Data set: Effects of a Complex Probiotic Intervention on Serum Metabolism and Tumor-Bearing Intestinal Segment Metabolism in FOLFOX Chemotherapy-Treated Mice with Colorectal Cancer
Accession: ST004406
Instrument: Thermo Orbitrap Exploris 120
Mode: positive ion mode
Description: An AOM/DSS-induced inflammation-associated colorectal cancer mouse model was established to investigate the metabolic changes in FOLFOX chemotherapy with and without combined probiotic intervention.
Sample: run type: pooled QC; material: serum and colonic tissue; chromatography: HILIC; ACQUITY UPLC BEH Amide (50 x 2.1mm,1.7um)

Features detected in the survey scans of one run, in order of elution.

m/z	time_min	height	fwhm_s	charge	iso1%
425.207	4.71	5.6e5	2	-	-
363.999	4.71	3.6e5	11	-	-
478.769	4.72	1.7e6	4	2	57
323.697	4.72	1.0e6	3	-	-
708.038	4.72	4.3e5	4	-	-
372.556	4.72	3.5e5	3	-	-
332.686	4.73	2.7e5	3	-	-
316.690	4.74	8.6e5	3	2	32
384.539	4.74	2.6e5	3	3	66
315.080	4.75	3.9e5	7	-	-
701.388	4.75	3.7e5	2	-	-
300.682	4.77	7.7e5	3	2	28
590.825	4.77	2.4e5	3	2	77
451.240	4.78	6.4e5	8	3	73
480.777	4.78	6.1e5	3	2	50
358.185	4.78	3.1e5	5	-	-
673.299	4.78	2.5e5	3	2	79
116.070	4.79	2.2e6	33	1	5
197.101	4.79	7.2e5	11	-	-
662.694	4.79	6.0e5	3	3	113
295.078	4.79	2.9e5	7	-	-
204.097	4.79	2.3e5	33	-	-
328.695	4.80	2.7e6	4	2	31
346.009	4.80	6.4e5	9	1	15
546.806	4.82	7.3e5	3	2	68
364.873	4.82	4.4e5	3	3	75
189.134	4.84	2.6e6	17	-	-
157.108	4.84	3.2e5	10	-	-
115.086	4.84	3.0e5	31	-	-
205.154	4.84	2.6e5	17	-	-
158.092	4.86	3.3e6	13	1	6
176.116	4.86	2.0e6	13	1	4
130.086	4.86	1.9e6	9	1	8
84.081	4.86	7.5e5	9	-	-
561.285	4.86	4.5e5	4	2	65
305.186	4.86	3.2e5	27	-	-
301.152	4.87	1.8e6	3	1	10
364.203	4.87	9.7e5	3	2	40
252.162	4.87	3.9e5	5	-	-
325.160	4.88	9.3e5	6	1	14
152.070	4.88	4.9e5	96	-	-
169.094	4.88	4.0e5	10	-	-
704.841	4.88	2.7e5	5	2	84
279.686	4.88	2.3e5	5	-	-
272.171	4.89	3.3e5	8	-	-
133.097	4.90	1.1e6	22	1	7
110.071	4.90	5.1e5	32	-	-
751.072	4.90	3.1e5	3	-	-
185.115	4.91	6.1e5	7	2	17
514.292	4.92	5.9e5	4	2	50
434.741	4.92	3.5e5	3	2	45
422.234	4.92	2.3e5	6	2	41
491.762	4.93	5.1e5	3	2	39
240.111	4.93	3.3e5	3	-	-
230.634	4.96	3.4e5	3	-	-
427.733	4.96	3.1e5	3	2	43
341.218	4.96	3.0e5	10	-	-
916.499	4.96	2.9e5	6	-	-
385.716	4.96	2.9e5	4	2	46
916.388	4.96	2.7e5	7	-	-
916.277	4.96	2.3e5	7	3	96
161.128	4.97	2.0e6	5	1	7
175.110	4.97	5.0e5	14	-	-
260.147	4.97	4.3e5	3	-	-
233.642	4.97	4.2e5	5	2	29
484.754	4.97	2.8e5	3	2	43
273.653	4.99	2.0e6	3	2	28
157.080	5.00	6.6e5	31	-	-
83.060	5.01	2.9e6	22	-	-
298.187	5.01	3.1e5	20	-	-
422.748	5.01	2.5e5	3	-	-
175.143	5.02	1.5e6	8	1	18
193.132	5.02	2.5e5	6	-	-
74.060	5.05	4.6e5	37	-	-
323.205	5.05	3.9e5	4	2	32
179.128	5.05	3.0e5	5	-	-
226.180	5.06	3.4e5	41	-	-
705.392	5.06	3.0e5	3	3	94
208.155	5.06	2.9e5	12	-	-
243.157	5.07	5.9e5	4	2	23
186.123	5.07	2.7e5	6	-	-
188.176	5.08	1.1e6	38	1	10
122.081	5.08	1.0e6	42	-	-
294.682	5.08	2.2e5	5	2	32
316.197	5.09	3.1e5	4	-	-
259.176	5.09	2.3e5	5	-	-
369.249	5.10	3.4e6	6	1	19
185.128	5.10	2.4e5	7	-	-
251.166	5.12	5.2e5	7	2	24
262.907	5.12	3.6e5	26	-	-
151.061	5.13	3.6e5	93	-	-
106.086	5.13	2.9e5	41	-	-
279.677	5.14	3.2e5	5	2	28
278.880	5.14	3.0e5	36	-	-
308.188	5.14	2.9e5	6	2	26
151.625	5.15	2.8e6	6	2	17
104.070	5.15	5.4e5	39	-	-
276.196	5.15	4.4e5	34	1	20
288.253	5.15	2.7e5	56	1	20
126.055	5.15	2.4e5	46	-	-
